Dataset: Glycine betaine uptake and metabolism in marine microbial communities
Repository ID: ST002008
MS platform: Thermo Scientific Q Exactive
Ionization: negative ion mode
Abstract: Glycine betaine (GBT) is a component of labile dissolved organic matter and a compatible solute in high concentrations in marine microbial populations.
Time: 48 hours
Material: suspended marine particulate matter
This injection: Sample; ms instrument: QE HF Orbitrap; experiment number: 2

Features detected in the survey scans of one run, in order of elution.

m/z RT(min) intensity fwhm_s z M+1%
77.0534 12.12 3.5e5 9 - -
145.0133 12.12 3.3e5 10 - -
138.0187 12.12 1.6e5 45 - -
72.0079 12.12 1.5e5 12 - -
142.9800 12.12 1.1e5 9 - -
115.0026 12.12 7.7e4 9 - -
73.0283 12.14 2.8e5 99 - -
101.0233 12.14 1.8e5 21 - -
87.0188 12.15 1.9e5 28 - -
61.0269 12.17 3.1e5 18 - -
213.0728 12.17 1.5e5 7 - -
68.0130 12.18 3.9e5 16 - -
111.0551 12.18 2.2e5 10 - -
159.0668 12.18 1.8e5 29 - -
124.0506 12.18 1.5e5 7 - -
189.0775 12.18 1.2e5 9 - -
61.0358 12.20 3.3e5 121 - -
114.0186 12.20 1.3e5 12 - -
72.9919 12.20 1.0e5 5 - -
560.8761 12.21 1.5e5 16 - -
92.0242 12.23 3.3e5 18 - -
65.0133 12.23 3.1e5 17 - -
84.9895 12.23 1.6e5 16 - -
99.0188 12.23 1.5e5 8 - -
137.0347 12.23 1.4e5 7 - -
147.0667 12.24 1.8e5 7 - -
63.9995 12.24 1.6e5 6 - -
118.0401 12.26 2.4e5 7 - -
150.0664 12.26 2.2e5 14 - -
110.0348 12.26 2.1e5 16 - -
171.0058 12.26 1.9e5 14 - -
122.0349 12.26 1.9e5 17 - -
130.0401 12.26 1.8e5 15 - -
162.0664 12.26 1.7e5 16 - -
429.1249 12.26 1.5e5 5 - -
181.0136 12.27 2.7e5 11 - -
96.9763 12.27 1.6e5 24 - -
105.9348 12.27 1.6e5 24 - -
76.9902 12.29 2.0e5 46 - -
68.9945 12.29 1.4e5 7 - -
131.0353 12.30 2.2e5 19 - -
306.0499 12.32 1.1e5 6 - -
145.0510 12.33 5.4e5 14 - -
61.0040 12.35 3.4e5 7 - -
312.9021 12.35 1.4e5 26 - -
102.0549 12.35 1.2e5 5 - -
100.0029 12.35 1.1e5 5 - -
60.8695 12.36 7.4e5 12 - -
175.0619 12.36 1.8e5 9 - -
214.0801 12.36 1.7e5 67 - -
146.0449 12.36 1.4e5 8 - -
213.0727 12.38 1.7e5 10 - -
111.0553 12.38 1.5e5 14 - -
189.0774 12.38 1.3e5 6 - -
111.0189 12.38 9.6e4 5 - -
75.9934 12.41 1.8e5 16 - -
323.0289 12.41 1.1e5 5 - -
103.9978 12.41 1.1e5 4 - -
61.0020 12.45 6.2e5 10 - -
228.9318 12.45 1.6e5 42 - -
280.9057 12.45 1.3e5 9 - -
72.0079 12.47 1.5e5 15 - -
166.9567 12.47 1.4e5 14 - -
188.9390 12.48 1.4e5 14 - -
148.9611 12.50 1.2e5 33 - -
164.0345 12.50 1.0e5 17 - -
238.9486 12.51 2.1e5 31 - -
60.9739 12.51 1.9e5 26 - -
157.0116 12.51 1.1e5 6 - -
137.0347 12.51 1.0e5 7 - -
162.9593 12.53 2.2e5 46 - -
172.9762 12.53 1.7e5 13 - -
122.0349 12.53 1.7e5 15 - -
122.9665 12.53 1.5e5 21 - -
246.9300 12.55 2.9e5 26 - -
103.0025 12.56 5.6e5 15 - -
102.0549 12.56 1.1e5 17 - -
60.8695 12.59 6.1e5 8 - -
131.0353 12.59 3.0e5 16 - -
107.0433 12.59 2.2e5 14 - -
124.0506 12.59 1.8e5 17 - -
162.0666 12.59 1.6e5 9 - -
175.0620 12.59 1.5e5 12 - -
147.0668 12.59 1.1e5 8 - -
304.9208 12.59 8.7e4 10 - -
87.0076 12.61 2.4e5 80 - -
61.9983 12.61 2.0e5 19 - -
116.9334 12.61 1.1e5 6 - -
186.0780 12.64 2.3e5 7 - -
63.9995 12.64 1.5e5 20 - -
129.0911 12.64 1.2e5 33 - -
89.0232 12.65 1.8e5 9 - -
115.0026 12.65 1.6e5 23 - -
166.9566 12.67 1.4e5 11 - -
72.0079 12.68 1.6e5 11 - -
375.1191 12.68 1.5e5 10 - -
352.1463 12.70 5.0e5 15 - -
416.1454 12.71 5.5e5 6 - -
341.1093 12.73 4.8e5 12 - -
101.0233 12.73 1.5e5 21 - -
389.1264 12.73 1.4e5 6 - -
128.0342 12.73 1.2e5 15 - -
375.1316 12.75 2.9e5 16 - -
61.0025 12.76 4.5e5 5 - -
65.0133 12.76 4.2e5 14 - -
61.0044 12.76 3.7e5 11 - -
107.0240 12.79 2.0e5 31 - -
415.1115 12.79 1.2e5 11 - -
138.0187 12.81 2.0e5 14 - -
92.0494 12.81 1.6e5 75 - -
171.0668 12.82 4.0e5 8 - -
105.0447 12.82 3.5e5 13 - -
130.0401 12.82 3.3e5 20 - -
157.0512 12.82 3.1e5 15 - -
159.0669 12.82 3.0e5 17 - -
138.0663 12.82 1.7e5 7 - -
189.0776 12.82 1.7e5 21 - -
256.2363 12.82 1.2e5 7 - -
60.8695 12.85 7.4e5 14 - -
222.9147 12.88 1.6e5 35 - -
312.9026 12.88 1.5e5 7 - -
188.9388 12.88 9.9e4 8 - -
97.0395 12.90 1.3e5 18 - -
61.0270 12.92 3.3e5 31 - -
205.1594 12.93 1.6e5 15 - -
91.0290 12.96 5.6e5 17 - -
100.9845 12.96 3.4e5 66 - -
74.0235 12.96 2.5e5 82 - -
133.0509 12.96 2.2e5 3 - -
186.0780 12.96 1.8e5 7 - -
124.0506 12.96 1.8e5 7 - -
237.1243 12.96 1.4e5 54 - -
145.0510 12.98 5.2e5 7 - -
65.0134 12.98 4.2e5 4 - -
61.0019 12.98 4.1e5 3 - -
82.0399 12.98 3.7e5 13 - -
148.0507 12.98 3.6e5 8 - -
163.0617 12.98 3.5e5 8 - -
120.0556 12.98 3.0e5 9 - -
150.0664 12.98 2.4e5 5 - -
110.0348 12.98 2.1e5 3 - -
84.9895 12.98 1.9e5 80 - -
148.9611 12.98 1.3e5 20 - -
137.0347 12.98 8.8e4 4 - -
180.9575 12.99 5.2e5 41 - -
60.9785 12.99 1.9e5 17 - -
172.9762 12.99 1.6e5 19 - -
100.0393 12.99 1.3e5 7 - -
117.0182 13.02 1.4e5 18 - -
280.9057 13.04 1.9e5 8 - -
60.8695 13.06 6.8e5 8 - -
60.9799 13.06 3.8e5 9 - -
312.9021 13.06 1.5e5 17 - -
294.9040 13.06 9.3e4 5 - -
140.9646 13.07 2.8e5 44 - -
227.8633 13.07 2.3e5 32 - -
61.0039 13.09 3.1e5 7 - -
162.9593 13.09 2.5e5 37 - -
304.9205 13.09 1.4e5 23 - -
166.9566 13.11 9.6e4 8 - -
177.0776 13.12 1.3e5 8 - -
97.0396 13.12 1.0e5 5 - -
171.9906 13.14 5.8e5 10 - -
92.0243 13.14 4.9e5 7 - -
131.0353 13.14 4.4e5 8 - -
148.0507 13.14 3.8e5 9 - -
105.0447 13.14 3.0e5 7 - -
65.0133 13.14 2.9e5 9 - -
159.0668 13.14 2.9e5 7 - -
122.0349 13.14 2.9e5 7 - -
118.0400 13.14 2.8e5 9 - -
157.0511 13.14 2.8e5 9 - -
123.0554 13.14 2.8e5 11 - -
186.0780 13.14 2.2e5 8 - -
130.0401 13.14 2.1e5 9 - -
228.9317 13.14 2.1e5 38 - -
175.0619 13.14 2.0e5 6 - -
133.0509 13.14 2.0e5 8 - -
138.0663 13.14 1.9e5 18 - -
99.0188 13.14 1.9e5 55 - -
189.0775 13.14 1.8e5 8 - -
124.0506 13.14 1.8e5 9 - -
72.0079 13.14 1.6e5 29 - -
110.0348 13.14 1.5e5 6 - -
162.0665 13.14 1.4e5 8 - -
150.0664 13.15 2.8e5 8 - -
81.0446 13.15 2.1e5 9 - -
85.0283 13.15 1.0e5 18 - -
156.9422 13.17 2.2e5 23 - -
115.0754 13.19 4.4e5 209 - -
111.0553 13.19 2.2e5 17 - -
210.0591 13.19 1.8e5 23 - -
107.0240 13.19 1.7e5 22 - -
132.9833 13.20 1.9e5 41 - -
214.0806 13.20 1.4e5 48 - -
116.9334 13.22 1.5e5 21 - -
80.0105 13.25 2.0e5 100 - -
238.9485 13.25 1.8e5 24 - -
60.9566 13.26 3.3e5 14 - -
101.0233 13.26 1.8e5 17 - -
